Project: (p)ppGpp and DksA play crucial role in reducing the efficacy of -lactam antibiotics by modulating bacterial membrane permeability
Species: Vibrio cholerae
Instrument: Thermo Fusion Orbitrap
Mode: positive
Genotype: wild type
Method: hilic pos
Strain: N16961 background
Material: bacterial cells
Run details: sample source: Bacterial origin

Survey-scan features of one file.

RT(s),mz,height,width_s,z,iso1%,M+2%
1163,284.805,6.1e3,108,-,-,-
1165,166.086,2.0e4,199,-,-,-
1165,375.079,1.6e4,9,-,-,-
1165,416.268,1.0e4,7,-,-,-
1165,297.242,9.6e3,28,-,-,-
1165,440.268,8.8e3,7,-,-,-
1165,452.322,6.4e3,23,-,-,-
1165,101.107,5.7e3,11,-,-,-
1166,194.118,5.7e4,769,-,-,-
1166,389.095,3.6e4,9,-,-,-
1166,247.227,2.3e4,751,-,-,-
1166,299.258,2.2e4,12,-,-,-
1166,537.166,6.5e3,35,-,-,-
1166,127.050,6.2e3,67,-,-,-
1168,403.111,3.4e4,9,-,-,-
1168,463.028,1.3e4,9,-,-,-
1168,222.112,8.7e3,211,-,-,-
1170,226.180,1.7e4,32,-,-,-
1170,263.249,8.8e3,62,-,-,-
1172,332.162,4.8e4,11,1,18,-
1172,212.165,1.2e4,18,-,-,-
1172,120.056,7.5e3,43,-,-,-
1172,120.081,6.8e3,59,-,-,-
1174,818.359,2.2e4,7,-,-,-
1174,176.093,2.1e4,36,-,-,-
1174,616.463,1.5e4,9,-,-,-
1174,490.265,8.9e3,11,-,-,-
1175,658.510,7.9e4,9,1,40,-
1175,343.296,6.7e4,9,-,-,-
1175,484.254,6.2e4,9,1,25,-
1175,702.536,6.0e4,9,1,36,-
1175,600.468,5.5e4,9,-,-,-
1175,628.500,5.4e4,9,1,37,-
1175,644.495,5.2e4,9,1,27,-
1175,746.563,4.0e4,9,-,-,-
1175,672.526,3.4e4,7,-,-,-
1175,688.521,3.3e4,7,-,-,-
1175,329.005,3.0e4,14,-,-,-
1175,634.453,3.0e4,7,-,-,-
1175,327.008,2.7e4,14,-,-,-
1175,238.180,2.6e4,11,-,-,-
1175,228.196,2.5e4,11,-,-,-
1175,194.154,2.5e4,14,-,-,-
1175,732.547,2.4e4,7,-,-,-
1175,716.552,2.4e4,7,-,-,-
1175,278.175,2.3e4,11,-,-,-
1175,484.385,2.2e4,7,-,-,-
1175,572.437,1.9e4,7,-,-,-
1175,528.411,1.9e4,7,-,-,-
1175,790.588,1.8e4,7,-,-,-
1175,678.479,1.8e4,7,-,-,-
1175,396.332,1.7e4,7,-,-,-
1175,760.578,1.6e4,7,-,-,-
1175,440.358,1.6e4,9,-,-,-
1175,267.172,1.5e4,9,-,-,-
1175,330.264,1.3e4,9,-,-,-
1175,403.233,1.3e4,7,-,-,-
1175,288.253,1.3e4,14,-,-,-
1175,111.067,1.2e4,44,-,-,-
1175,331.002,1.2e4,9,-,-,-
1175,776.573,1.0e4,7,-,-,-
1175,173.082,1.0e4,32,-,-,-
1175,294.206,9.8e3,9,-,-,-
1175,502.244,9.6e3,9,-,-,-
1175,310.201,9.3e3,11,-,-,-
1175,134.071,8.6e3,50,-,-,-
1177,584.473,7.9e4,9,1,30,-
1177,540.447,7.8e4,9,1,30,-
1177,468.390,7.7e4,9,1,26,-
1177,452.395,6.6e4,11,1,32,-
1177,394.353,6.0e4,9,-,-,-
1177,293.175,5.9e4,11,-,-,-
1177,424.363,5.7e4,7,1,28,-
1177,205.086,5.4e4,11,-,-,-
1177,432.238,4.4e4,9,-,-,-
1177,546.400,3.4e4,9,1,33,-
1177,371.327,3.3e4,9,-,-,-
1177,380.337,3.3e4,9,-,-,-
1177,473.265,3.2e4,11,-,-,-
1177,590.426,3.0e4,9,-,-,-
1177,502.374,3.0e4,9,-,-,-
1177,415.212,2.7e4,7,-,-,-
1177,346.277,2.6e4,9,-,-,-
1177,209.165,2.2e4,11,-,-,-
1177,503.335,2.1e4,7,-,-,-
1177,458.348,1.9e4,9,-,-,-
1177,547.361,1.8e4,7,-,-,-
1177,591.387,1.8e4,7,-,-,-
1177,223.097,1.4e4,14,-,-,-
1177,428.337,1.4e4,12,-,-,-
1177,272.258,1.2e4,12,-,-,-
1177,316.285,1.1e4,14,-,-,-
1177,368.220,1.1e4,12,-,-,-
1177,239.149,7.8e3,112,-,-,-
1177,172.133,6.7e3,20,-,-,-
1179,169.134,6.1e4,20,-,-,-
1179,353.079,5.2e4,9,-,-,-
1179,149.060,5.1e4,9,-,-,-
1179,332.149,4.7e4,9,-,-,-
1179,315.123,4.5e4,9,-,-,-
